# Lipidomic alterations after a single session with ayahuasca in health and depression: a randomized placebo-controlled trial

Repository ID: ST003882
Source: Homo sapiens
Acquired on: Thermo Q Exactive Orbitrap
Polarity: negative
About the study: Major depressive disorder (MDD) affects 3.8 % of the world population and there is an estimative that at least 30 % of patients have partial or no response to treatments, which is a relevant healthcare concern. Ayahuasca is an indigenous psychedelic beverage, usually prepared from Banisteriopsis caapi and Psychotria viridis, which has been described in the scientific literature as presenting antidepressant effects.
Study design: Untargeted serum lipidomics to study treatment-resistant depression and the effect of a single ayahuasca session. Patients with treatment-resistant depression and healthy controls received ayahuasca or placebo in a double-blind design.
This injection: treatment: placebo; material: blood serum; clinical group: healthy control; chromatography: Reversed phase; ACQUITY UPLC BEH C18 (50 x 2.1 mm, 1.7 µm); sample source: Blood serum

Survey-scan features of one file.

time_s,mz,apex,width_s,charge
366,225.113,7.6e4,21,-
366,478.985,7.4e4,8,-
368,147.963,1.6e5,117,-
368,301.078,8.4e4,60,-
369,309.280,4.0e5,7,1
369,217.087,1.4e5,47,-
369,457.999,1.0e5,79,-
369,508.813,8.6e4,13,-
369,413.220,7.3e4,23,-
369,359.171,1.1e5,38,-
369,407.265,9.1e4,15,-
370,604.362,2.3e5,9,-
370,255.124,9.3e4,9,-
371,221.999,8.9e4,38,-
371,412.874,7.6e4,16,-
372,197.963,1.8e5,94,-
372,605.365,7.8e4,5,-
373,301.011,1.1e5,23,-
373,125.900,1.0e5,22,-
373,127.897,7.9e4,16,-
374,689.558,1.2e5,9,-
374,356.977,7.9e4,20,-
375,231.087,7.9e4,81,-
375,283.192,8.3e4,5,-
376,201.077,1.1e5,17,-
377,259.119,7.8e4,49,-
378,141.011,2.6e5,32,-
378,619.301,1.0e5,18,-
379,470.261,9.9e4,92,-
379,843.594,7.9e4,10,-
379,255.961,7.3e4,21,-
380,403.307,2.9e5,5,1
380,344.999,1.0e5,11,-
380,211.931,8.0e4,30,-
380,359.208,7.4e4,7,-
380,636.349,1.1e5,10,-
380,375.166,8.5e4,18,-
381,361.012,1.0e5,7,-
382,141.063,1.1e5,9,-
382,229.144,8.2e4,18,-
383,555.350,3.6e5,10,1
383,217.108,1.1e5,24,-
383,142.012,1.0e5,91,-
383,157.006,1.0e5,33,-
383,274.962,9.6e4,88,-
383,299.150,8.8e4,17,-
384,141.011,2.7e5,14,-
384,216.919,1.4e5,15,-
384,524.983,9.5e4,4,-
385,216.989,1.4e5,121,-
385,431.229,9.2e4,55,-
385,469.312,8.4e4,10,-
386,345.156,9.5e4,33,-
387,141.092,9.7e4,43,-
387,149.061,7.7e4,10,-
387,331.176,7.4e4,55,-
388,433.955,1.1e5,20,-
388,117.056,8.2e4,43,-
388,185.028,7.8e4,18,-
388,215.165,7.7e4,11,-
388,112.002,7.4e4,15,-
389,125.900,9.5e4,16,-
389,203.983,1.1e5,65,-
389,234.929,9.7e4,36,-
389,233.979,8.5e4,42,-
389,412.951,7.5e4,38,-
390,217.089,1.3e5,30,-
390,387.203,9.5e4,56,-
390,415.234,7.3e4,35,-
391,290.906,9.3e4,45,-
392,141.012,2.5e5,27,-
392,318.037,1.0e5,27,-
392,183.005,8.7e4,57,-
392,167.071,7.3e4,6,-
392,358.951,7.3e4,7,-
393,125.900,1.2e5,16,-
394,490.873,9.0e4,73,-
394,406.936,7.8e4,32,-
394,347.878,7.5e4,22,-
394,465.273,1.5e5,27,-
395,140.973,1.1e5,16,-
395,224.023,8.3e4,9,-
396,580.362,1.9e5,10,1
396,473.282,8.3e4,9,-
397,299.150,8.7e4,10,-
397,165.041,8.4e4,30,-
397,194.956,2.3e5,12,-
397,359.208,7.3e4,6,-
398,146.972,1.2e5,5,-
398,223.799,1.1e5,13,-
398,276.943,1.0e5,27,-
398,319.034,9.6e4,5,-
398,175.098,9.4e4,16,-
398,113.061,9.1e4,51,-
398,255.961,8.8e4,65,-
399,257.240,1.0e5,30,-
399,418.913,8.2e4,21,-
400,361.012,8.8e4,27,-
400,216.919,1.4e5,30,-
401,217.086,1.2e5,4,-
401,168.030,1.1e5,57,-
401,171.066,9.9e4,25,-
401,492.247,8.5e4,48,-
401,512.838,7.7e4,21,-
402,125.043,9.3e4,76,-
402,201.077,8.7e4,17,-
403,311.296,1.7e5,10,-
403,146.972,1.1e5,13,-
403,225.114,8.4e4,16,-
403,140.972,1.3e5,18,-
404,430.836,1.1e5,115,-
404,300.263,7.5e4,33,-
405,364.928,8.4e4,44,-
406,217.017,1.3e5,162,-
406,194.928,9.7e4,37,-
406,123.056,9.6e4,20,-
406,169.017,9.5e4,23,-
406,389.182,7.3e4,32,-
407,411.384,1.2e5,9,-
407,255.124,8.1e4,17,-
409,157.994,8.0e4,6,-
409,846.616,1.1e5,11,-
409,163.040,1.0e5,66,-
409,299.150,8.3e4,18,-
410,257.240,7.8e4,5,-
410,222.000,7.5e4,7,-
412,192.139,8.4e4,21,-
412,572.805,7.4e4,19,-
413,461.240,7.4e4,8,-
413,550.840,7.3e4,16,-
414,372.866,1.1e5,34,-
414,229.108,7.4e4,13,-
414,352.949,7.8e4,21,-
415,141.012,2.7e5,36,-
415,217.086,1.1e5,5,-
415,457.999,8.0e4,16,-
415,139.007,7.5e4,31,-
415,169.123,7.4e4,10,-
416,465.273,1.5e5,11,-
416,271.228,1.1e5,46,-
416,117.056,9.9e4,17,-
416,543.230,9.0e4,4,-
416,225.796,8.1e4,20,-
417,111.020,7.9e4,10,-
417,157.994,7.5e4,6,-
417,336.952,7.4e4,47,-
417,569.222,8.8e4,24,-
417,221.800,8.5e4,42,-
418,141.063,1.2e5,6,-
418,241.181,9.3e4,100,-
418,229.045,8.0e4,91,-
418,230.028,7.4e4,16,-
419,270.899,1.3e5,71,-
419,331.177,7.7e4,10,-
420,530.302,2.2e5,10,1
420,130.992,1.6e5,115,-
420,237.951,8.6e4,59,-
420,369.301,8.5e4,57,-
420,391.316,7.7e4,8,-
420,201.077,7.4e4,13,-
420,541.335,1.6e5,8,-
420,246.994,1.1e5,34,-
420,396.146,8.1e4,6,-
420,557.457,8.0e4,7,-
420,490.873,7.7e4,21,-
420,718.352,7.4e4,10,-
421,712.336,1.8e5,11,1
421,211.931,8.5e4,27,-
421,381.033,7.4e4,16,-
422,297.280,1.9e5,13,-
422,358.951,9.3e4,8,-
423,652.323,7.7e4,5,-
423,480.310,2.2e5,12,-
423,557.355,9.7e4,9,-
423,387.203,7.6e4,21,-
424,424.856,8.1e4,49,-
426,403.307,1.4e5,7,-
426,393.278,3.5e5,7,1
426,313.239,9.3e4,14,-
426,149.061,8.5e4,53,-
426,356.977,7.8e4,30,-
427,171.020,1.4e5,30,-
427,347.878,8.5e4,41,-
428,221.067,4.0e5,4,-
428,146.972,1.2e5,24,-
428,112.002,8.0e4,38,-
429,147.013,7.9e4,112,-
429,171.066,7.4e4,9,-
429,711.290,1.1e5,7,-
429,522.239,9.4e4,39,-
429,161.046,8.5e4,26,-
429,131.061,8.2e4,11,-
430,140.913,1.0e5,149,-
430,157.051,9.8e4,94,-
432,117.056,7.8e4,55,-
432,129.019,7.4e4,11,-
433,125.900,1.3e5,8,-
433,218.963,7.7e4,69,-
434,157.006,1.2e5,61,-
434,141.063,1.2e5,15,-
